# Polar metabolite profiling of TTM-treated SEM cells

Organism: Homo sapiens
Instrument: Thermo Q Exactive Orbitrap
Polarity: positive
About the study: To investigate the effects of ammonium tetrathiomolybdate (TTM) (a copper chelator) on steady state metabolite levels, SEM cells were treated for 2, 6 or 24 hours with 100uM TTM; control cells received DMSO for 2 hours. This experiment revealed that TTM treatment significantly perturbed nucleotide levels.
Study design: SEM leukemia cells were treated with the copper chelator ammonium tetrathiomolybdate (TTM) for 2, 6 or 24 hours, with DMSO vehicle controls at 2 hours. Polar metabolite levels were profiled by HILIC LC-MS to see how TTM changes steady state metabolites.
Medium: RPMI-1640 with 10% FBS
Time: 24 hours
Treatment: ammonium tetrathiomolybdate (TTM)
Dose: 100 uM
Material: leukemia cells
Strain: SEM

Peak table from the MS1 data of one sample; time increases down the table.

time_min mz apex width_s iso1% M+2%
6.85 222.117 1.6e5 28 - -
6.85 331.065 1.5e5 22 - -
6.85 120.061 1.5e5 20 - -
6.85 123.097 1.3e5 8 - -
6.85 321.110 1.3e5 14 - -
6.85 99.056 1.2e5 9 - -
6.85 380.120 1.2e5 7 - -
6.85 208.061 1.2e5 12 - -
6.85 96.045 1.0e5 13 - -
6.87 72.081 7.2e5 24 - -
6.87 194.067 4.3e5 9 - -
6.87 210.077 3.5e5 36 - -
6.87 103.039 3.0e5 18 - -
6.87 285.120 2.8e5 14 - -
6.87 238.129 2.7e5 10 - -
6.87 213.124 2.4e5 30 - -
6.87 85.029 1.8e5 16 - -
6.87 347.146 1.8e5 45 - -
6.87 366.140 1.8e5 28 - -
6.87 136.061 1.8e5 25 - -
6.87 193.061 1.7e5 38 - -
6.87 122.070 1.4e5 14 - -
6.87 233.077 1.3e5 6 - -
6.87 279.119 1.3e5 12 - -
6.87 170.082 1.2e5 21 - -
6.87 424.364 1.1e5 5 - -
6.89 272.088 8.0e5 14 - -
6.89 230.114 1.9e5 40 - -
6.89 245.084 1.7e5 16 - -
6.89 190.050 1.3e5 15 - -
6.89 235.072 1.3e5 6 - -
6.89 270.061 1.1e5 7 - -
6.91 166.098 2.2e5 91 - -
6.91 361.077 2.1e5 35 - -
6.91 254.114 1.2e5 12 - -
6.93 128.035 4.3e5 14 - -
6.93 336.177 4.1e5 12 - -
6.93 213.060 2.3e5 16 - -
6.93 220.130 1.7e5 14 - -
6.93 326.072 1.6e5 16 - -
6.93 172.080 1.5e5 17 - -
6.93 380.338 1.3e5 22 - -
6.93 367.095 1.3e5 27 - -
6.93 237.088 1.2e5 22 - -
6.93 117.139 1.2e5 5 - -
6.93 329.099 1.2e5 10 - -
6.93 275.077 1.1e5 8 - -
6.95 260.114 9.1e5 15 - -
6.95 138.092 2.3e5 111 - -
6.95 152.057 2.0e5 17 - -
6.95 284.100 2.0e5 18 - -
6.95 218.086 1.1e5 13 - -
6.97 299.119 7.8e5 15 - -
6.97 173.067 2.1e5 9 - -
6.97 89.108 2.0e5 52 - -
6.97 320.135 1.8e5 28 - -
6.97 237.071 1.6e5 8 - -
6.97 526.433 1.3e5 25 - -
6.97 187.080 1.1e5 15 - -
6.99 137.035 6.4e5 14 - -
6.99 324.093 1.6e5 14 - -
6.99 260.054 1.4e5 12 - -
6.99 390.104 1.3e5 9 - -
7.01 271.141 3.4e5 13 - -
7.01 155.011 2.1e5 12 - -
7.01 156.102 2.0e5 25 - -
7.01 181.061 1.7e5 44 - -
7.01 185.185 1.3e5 27 - -
7.03 143.155 7.7e5 432 - -
7.03 230.086 4.6e5 10 - -
7.03 203.123 1.5e5 25 - -
7.03 315.093 1.2e5 14 - -
7.03 272.144 1.2e5 12 - -
7.03 183.169 1.0e5 13 - -
7.05 116.067 7.8e5 8 - -
7.05 215.067 6.7e5 51 - -
7.05 116.066 3.8e5 9 - -
7.05 327.159 3.4e5 23 - -
7.05 157.098 2.0e5 21 - -
7.05 448.365 2.0e5 77 - -
7.05 170.118 2.0e5 183 - -
7.05 146.166 1.6e5 20 - -
7.05 161.056 1.5e5 8 - -
7.05 390.140 1.3e5 12 - -
7.05 155.107 1.3e5 43 - -
7.05 123.081 1.1e5 15 - -
7.05 570.459 1.1e5 12 - -
7.05 310.177 1.0e5 12 - -
7.07 159.158 5.1e5 98 - -
7.07 300.120 1.8e5 52 - -
7.07 440.944 1.6e5 10 - -
7.07 186.124 1.5e5 31 - -
7.07 446.983 1.5e5 15 - -
7.07 242.159 1.3e5 10 - -
7.07 125.108 1.2e5 22 - -
7.07 394.354 1.2e5 13 - -
7.07 330.130 1.1e5 13 - -
7.07 410.130 1.0e5 9 - -
7.08 75.076 8.5e5 17 - -
7.08 121.081 7.7e5 20 - -
7.08 260.125 1.6e5 17 - -
7.10 536.167 1.5e5 46 - -
7.10 270.117 1.4e5 22 - -
7.12 121.088 1.4e5 13 - -
7.12 160.097 1.4e5 16 - -
7.12 424.365 1.3e5 15 - -
7.14 241.155 6.4e5 22 - -
7.14 294.133 4.2e5 12 - -
7.14 116.077 3.5e5 23 - -
7.14 144.175 2.3e5 95 - -
7.14 286.250 1.7e5 83 - -
7.14 109.102 1.5e5 27 - -
7.14 367.006 1.2e5 14 - -
7.14 387.141 1.2e5 10 - -
7.14 211.012 9.9e4 7 - -
7.16 195.038 5.5e5 14 - -
7.16 158.093 4.7e5 24 - -
7.16 229.119 1.5e5 60 - -
7.16 150.067 1.4e5 14 - -
7.16 312.071 1.3e5 8 - -
7.16 211.108 1.2e5 10 - -
7.18 402.126 2.1e5 10 - -
7.18 174.054 1.7e5 14 - -
7.22 232.113 2.3e5 17 - -
7.22 189.124 1.6e5 9 - -
7.22 154.134 1.3e5 6 - -
7.24 269.114 8.8e5 36 - -
7.24 130.159 8.1e5 131 - -
7.24 164.144 3.3e5 120 - -
7.24 261.072 2.4e5 16 - -
7.24 786.166 2.3e5 15 - -
7.24 116.144 1.6e5 36 - -
7.24 271.043 1.3e5 9 - -
7.24 115.087 1.2e5 15 - -
7.26 124.087 8.6e5 688 - -
7.26 202.083 2.7e5 21 - -
7.26 348.141 2.3e5 25 - -
7.26 150.998 1.7e5 8 - -
7.26 196.072 1.5e5 13 - -
7.26 441.166 1.5e5 9 - -
7.26 198.150 1.5e5 12 - -
7.26 349.170 1.4e5 6 - -
7.26 118.050 1.3e5 7 - -
7.26 117.139 1.2e5 17 - -
7.28 359.109 5.5e5 22 - -
7.28 227.056 2.1e5 33 - -
7.28 575.131 2.1e5 18 - -
7.28 354.977 1.7e5 14 - -
7.28 373.076 1.5e5 9 - -
7.30 96.045 1.5e5 21 - -
7.32 113.035 5.4e5 18 - -
7.32 95.024 1.5e5 8 - -
7.32 281.077 1.2e5 8 - -
7.33 291.091 4.4e5 18 - -
7.33 170.065 1.9e5 21 - -
7.33 388.125 1.8e5 10 - -
7.33 185.165 1.7e5 7 - -
7.33 143.046 1.6e5 17 - -
7.33 118.065 1.6e5 33 - -
7.35 191.106 5.0e5 10 - -
7.35 305.087 3.5e5 28 - -
7.35 144.097 1.6e5 8 - -
7.35 100.076 1.4e5 37 - -
7.35 122.060 1.3e5 8 - -
7.37 254.033 8.7e5 6 - -
7.37 130.068 8.0e5 17 - -
7.37 238.073 6.8e5 14 - -
7.37 123.044 6.2e5 18 - -
7.37 163.006 4.7e5 7 - -
7.37 258.989 4.6e5 10 - -
7.37 127.076 4.5e5 17 - -
7.37 341.099 4.2e5 22 - -
7.37 344.135 4.0e5 17 - -
7.37 229.155 3.8e5 18 - -
7.37 147.044 3.0e5 20 - -
7.37 459.141 3.0e5 7 - -
7.37 336.157 2.9e5 20 - -
7.37 255.017 2.4e5 7 - -
7.37 173.082 1.9e5 16 - -
7.37 209.012 1.9e5 8 - -
7.37 336.110 1.7e5 13 - -
7.37 237.077 1.7e5 9 - -
7.37 265.011 1.5e5 14 - -
7.37 285.120 1.5e5 14 - -
7.37 312.120 1.3e5 16 - -
7.37 143.054 1.2e5 18 - -
7.39 279.100 5.0e5 23 - -
7.39 243.029 4.1e5 18 - -
7.39 124.040 3.8e5 98 - -
7.39 128.071 2.9e5 33 - -
7.39 96.081 1.7e5 93 - -
7.39 482.406 1.6e5 5 - -
7.41 156.075 4.9e5 17 - -
7.41 276.999 3.9e5 14 - -
7.41 119.049 2.9e5 24 - -
7.41 275.135 2.4e5 21 - -
7.41 313.070 2.4e5 10 - -
7.41 347.097 2.2e5 32 - -
7.41 391.012 1.8e5 8 - -
7.41 180.087 1.8e5 6 - -
